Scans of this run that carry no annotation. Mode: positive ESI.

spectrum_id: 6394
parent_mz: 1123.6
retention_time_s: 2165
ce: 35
Mz: [863.5, 994.6, 995.6, 1037.7, 1038.6, 1065.6, 1066.7, 1067.7, 1095.7, 1096.7, 1105.6, 1106.7, 1107.8]
rel_int: [219, 685, 398, 351, 293, 10000, 5830, 1782, 374, 201, 2125, 1439, 427]

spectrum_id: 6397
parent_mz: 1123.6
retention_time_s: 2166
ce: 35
Mz: [863.4, 994.6, 995.5, 1037.6, 1038.6, 1061.7, 1065.7, 1066.6, 1067.6, 1095.6, 1096.7, 1105.7, 1106.7, 1107.8]
rel_int: [309, 654, 449, 423, 331, 228, 10000, 5835, 1868, 310, 234, 2263, 1506, 387]

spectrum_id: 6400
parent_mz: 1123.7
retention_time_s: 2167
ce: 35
Mz: [863.5, 994.6, 995.6, 1037.5, 1038.5, 1065.6, 1066.6, 1067.6, 1095.5, 1096.5, 1105.6, 1106.7, 1107.7]
rel_int: [262, 681, 432, 397, 250, 10000, 5708, 1926, 275, 296, 2255, 1434, 564]

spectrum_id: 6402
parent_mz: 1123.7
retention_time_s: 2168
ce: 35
Mz: [863.3, 994.5, 995.6, 1037.7, 1038.6, 1065.6, 1066.6, 1067.7, 1095.6, 1096.8, 1105.7, 1106.7, 1107.7]
rel_int: [225, 807, 475, 374, 211, 10000, 6001, 1801, 373, 210, 2406, 1483, 660]

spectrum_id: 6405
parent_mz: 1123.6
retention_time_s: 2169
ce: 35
Mz: [863.6, 994.6, 995.6, 1037.6, 1038.6, 1065.6, 1066.6, 1067.6, 1095.6, 1096.7, 1105.6, 1106.7, 1107.7]
rel_int: [226, 729, 440, 363, 208, 10000, 5288, 1678, 374, 208, 1984, 1499, 385]

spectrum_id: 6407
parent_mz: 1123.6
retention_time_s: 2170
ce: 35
Mz: [863.5, 994.6, 995.6, 1037.6, 1038.8, 1061.8, 1065.6, 1066.6, 1067.6, 1095.7, 1105.6, 1106.6, 1107.7]
rel_int: [211, 608, 402, 251, 207, 243, 10000, 5571, 2023, 386, 2314, 1478, 469]

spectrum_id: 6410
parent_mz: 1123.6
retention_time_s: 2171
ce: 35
Mz: [863.5, 994.6, 995.7, 1037.6, 1065.6, 1066.7, 1067.8, 1095.7, 1096.7, 1105.6, 1106.7, 1107.8]
rel_int: [367, 929, 413, 276, 10000, 6172, 1899, 499, 285, 2456, 1504, 576]

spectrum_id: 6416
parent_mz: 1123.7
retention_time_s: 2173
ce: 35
Mz: [863.4, 898.6, 994.6, 995.5, 1037.7, 1038.7, 1065.6, 1066.6, 1067.6, 1095.6, 1096.6, 1105.6, 1106.7, 1107.8]
rel_int: [320, 227, 814, 519, 341, 238, 10000, 6392, 2430, 333, 276, 2321, 1517, 637]

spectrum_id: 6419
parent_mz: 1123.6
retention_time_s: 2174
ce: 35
Mz: [994.5, 995.6, 1037.7, 1038.7, 1065.6, 1066.6, 1067.7, 1095.7, 1105.6, 1106.7, 1107.7]
rel_int: [752, 461, 281, 261, 10000, 5591, 1772, 434, 2283, 1553, 523]

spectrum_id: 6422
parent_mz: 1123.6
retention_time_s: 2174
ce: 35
Mz: [863.4, 898.4, 994.6, 995.7, 1037.6, 1038.7, 1065.6, 1066.6, 1067.6, 1095.6, 1096.6, 1105.6, 1106.7, 1107.7]
rel_int: [255, 220, 739, 343, 422, 223, 10000, 6431, 1954, 318, 212, 2524, 1666, 558]

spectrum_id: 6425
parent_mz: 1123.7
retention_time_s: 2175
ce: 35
Mz: [863.5, 994.6, 995.5, 1037.7, 1038.6, 1065.6, 1066.7, 1067.7, 1095.7, 1105.7, 1106.7, 1107.8]
rel_int: [341, 767, 384, 244, 232, 10000, 5981, 1649, 299, 2170, 1564, 452]

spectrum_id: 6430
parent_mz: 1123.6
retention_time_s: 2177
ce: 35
Mz: [863.5, 994.6, 995.5, 1037.6, 1038.6, 1065.7, 1066.6, 1067.7, 1095.6, 1096.7, 1105.6, 1106.7, 1107.7]
rel_int: [278, 685, 436, 434, 230, 10000, 5757, 1620, 278, 209, 2410, 1478, 442]

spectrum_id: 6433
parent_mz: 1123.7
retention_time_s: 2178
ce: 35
Mz: [863.5, 994.6, 995.6, 1037.7, 1065.6, 1066.6, 1067.7, 1095.6, 1105.7, 1106.7, 1107.7]
rel_int: [257, 751, 465, 260, 10000, 5981, 2200, 366, 2739, 1621, 421]

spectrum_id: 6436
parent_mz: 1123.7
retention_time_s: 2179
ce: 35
Mz: [863.4, 898.5, 994.6, 995.6, 1037.6, 1065.6, 1066.6, 1067.8, 1095.7, 1096.6, 1105.6, 1106.7, 1107.6]
rel_int: [254, 228, 687, 465, 409, 10000, 6191, 1445, 299, 235, 2306, 1417, 528]

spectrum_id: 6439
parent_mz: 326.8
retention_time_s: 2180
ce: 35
Mz: [177.1, 309.1]
rel_int: [10000, 233]

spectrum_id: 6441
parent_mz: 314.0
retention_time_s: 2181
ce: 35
Mz: [147.1, 296.7]
rel_int: [322, 10000]

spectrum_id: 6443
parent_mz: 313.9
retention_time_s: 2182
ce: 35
Mz: [147.1, 296.7]
rel_int: [420, 10000]

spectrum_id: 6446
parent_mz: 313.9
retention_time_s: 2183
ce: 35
Mz: [147.1, 296.3, 296.9]
rel_int: [468, 1848, 10000]

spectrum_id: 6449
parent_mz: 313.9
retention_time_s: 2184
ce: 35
Mz: [147.0, 296.7]
rel_int: [323, 10000]

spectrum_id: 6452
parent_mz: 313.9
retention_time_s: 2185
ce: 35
Mz: [147.0, 296.2, 296.8]
rel_int: [466, 1882, 10000]

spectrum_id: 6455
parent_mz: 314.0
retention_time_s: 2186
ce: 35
Mz: [147.0, 296.7]
rel_int: [324, 10000]

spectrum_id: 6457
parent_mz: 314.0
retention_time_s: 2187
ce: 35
Mz: [147.0, 296.7]
rel_int: [398, 10000]

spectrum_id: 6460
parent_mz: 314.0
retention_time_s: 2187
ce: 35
Mz: [147.1, 296.2, 296.8]
rel_int: [468, 1169, 10000]

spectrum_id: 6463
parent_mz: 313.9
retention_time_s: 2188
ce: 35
Mz: [147.0, 296.7]
rel_int: [402, 10000]

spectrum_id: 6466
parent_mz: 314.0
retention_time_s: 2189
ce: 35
Mz: [147.1, 279.2, 296.2, 296.9]
rel_int: [453, 229, 2450, 10000]

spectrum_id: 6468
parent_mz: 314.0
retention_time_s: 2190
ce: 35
Mz: [147.1, 296.7]
rel_int: [320, 10000]

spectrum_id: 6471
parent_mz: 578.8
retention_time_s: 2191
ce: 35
Mz: [287.1, 433.0]
rel_int: [701, 10000]

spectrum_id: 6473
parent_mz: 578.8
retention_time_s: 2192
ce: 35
Mz: [287.1, 433.0]
rel_int: [707, 10000]

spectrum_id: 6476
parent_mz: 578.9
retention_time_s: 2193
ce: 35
Mz: [287.1, 433.0]
rel_int: [584, 10000]

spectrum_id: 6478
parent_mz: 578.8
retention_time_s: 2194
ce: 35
Mz: [287.2, 433.0]
rel_int: [597, 10000]

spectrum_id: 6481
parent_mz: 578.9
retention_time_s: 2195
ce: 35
Mz: [287.1, 433.1]
rel_int: [630, 10000]

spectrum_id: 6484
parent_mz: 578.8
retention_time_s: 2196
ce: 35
Mz: [287.2, 433.0]
rel_int: [732, 10000]

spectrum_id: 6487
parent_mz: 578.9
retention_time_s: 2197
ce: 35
Mz: [287.2, 433.0]
rel_int: [600, 10000]

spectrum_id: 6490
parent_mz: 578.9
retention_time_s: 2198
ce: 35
Mz: [287.1, 433.0]
rel_int: [624, 10000]

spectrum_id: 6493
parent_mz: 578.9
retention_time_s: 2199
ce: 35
Mz: [287.2, 433.0]
rel_int: [774, 10000]

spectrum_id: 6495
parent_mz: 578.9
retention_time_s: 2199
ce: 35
Mz: [287.2, 433.0]
rel_int: [700, 10000]

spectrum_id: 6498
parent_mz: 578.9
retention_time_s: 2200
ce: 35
Mz: [287.1, 433.0]
rel_int: [652, 10000]

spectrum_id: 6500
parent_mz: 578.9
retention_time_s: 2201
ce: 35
Mz: [287.2, 433.0]
rel_int: [676, 10000]

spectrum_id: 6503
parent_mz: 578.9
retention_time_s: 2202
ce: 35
Mz: [287.1, 433.0]
rel_int: [623, 10000]

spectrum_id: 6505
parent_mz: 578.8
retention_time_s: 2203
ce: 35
Mz: [287.1, 433.0]
rel_int: [627, 10000]

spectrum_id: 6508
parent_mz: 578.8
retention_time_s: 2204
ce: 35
Mz: [287.1, 433.1]
rel_int: [728, 10000]

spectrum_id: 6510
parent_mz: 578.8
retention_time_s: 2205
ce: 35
Mz: [287.2, 433.0]
rel_int: [768, 10000]

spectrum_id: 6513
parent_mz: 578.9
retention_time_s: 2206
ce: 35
Mz: [287.2, 433.0]
rel_int: [661, 10000]

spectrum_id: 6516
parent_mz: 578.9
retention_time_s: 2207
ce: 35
Mz: [287.1, 433.0]
rel_int: [699, 10000]

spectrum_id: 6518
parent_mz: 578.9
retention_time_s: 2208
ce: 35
Mz: [287.1, 433.0]
rel_int: [717, 10000]

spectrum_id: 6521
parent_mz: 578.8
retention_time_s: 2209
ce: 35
Mz: [287.2, 433.0]
rel_int: [623, 10000]

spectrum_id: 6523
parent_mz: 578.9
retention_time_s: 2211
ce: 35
Mz: [287.1, 433.0]
rel_int: [575, 10000]

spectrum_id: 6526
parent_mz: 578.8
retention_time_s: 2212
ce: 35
Mz: [287.1, 433.0]
rel_int: [634, 10000]

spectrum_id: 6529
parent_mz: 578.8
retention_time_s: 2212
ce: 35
Mz: [287.1, 433.0]
rel_int: [588, 10000]

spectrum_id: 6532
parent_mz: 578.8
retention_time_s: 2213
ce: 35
Mz: [287.3, 433.0]
rel_int: [650, 10000]

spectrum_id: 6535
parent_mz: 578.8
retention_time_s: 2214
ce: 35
Mz: [287.2, 433.0]
rel_int: [587, 10000]

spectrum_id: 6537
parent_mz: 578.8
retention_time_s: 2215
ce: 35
Mz: [287.1, 433.1]
rel_int: [652, 10000]

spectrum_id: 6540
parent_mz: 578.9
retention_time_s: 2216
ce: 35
Mz: [287.2, 433.0]
rel_int: [655, 10000]

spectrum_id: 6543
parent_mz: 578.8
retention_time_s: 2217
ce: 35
Mz: [287.2, 433.0]
rel_int: [665, 10000]

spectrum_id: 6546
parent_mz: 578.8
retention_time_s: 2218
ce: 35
Mz: [287.1, 433.0]
rel_int: [649, 10000]

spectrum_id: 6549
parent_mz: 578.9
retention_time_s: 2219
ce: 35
Mz: [287.1, 433.0]
rel_int: [701, 10000]

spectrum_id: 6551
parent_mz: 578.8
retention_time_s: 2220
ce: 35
Mz: [287.1, 433.0]
rel_int: [688, 10000]

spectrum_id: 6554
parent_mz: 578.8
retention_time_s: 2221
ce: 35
Mz: [287.1, 433.0]
rel_int: [609, 10000]

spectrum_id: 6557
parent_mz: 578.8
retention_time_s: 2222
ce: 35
Mz: [287.2, 433.0]
rel_int: [751, 10000]

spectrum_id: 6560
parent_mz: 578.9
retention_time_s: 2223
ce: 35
Mz: [287.1, 433.0]
rel_int: [702, 10000]

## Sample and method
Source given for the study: Lotus japonicus
MS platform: LTQ-FT (Thermo Fisher Scientific)
This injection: tissue: leaf; organism: Lotus japonicus; ecotype: B-129
Study: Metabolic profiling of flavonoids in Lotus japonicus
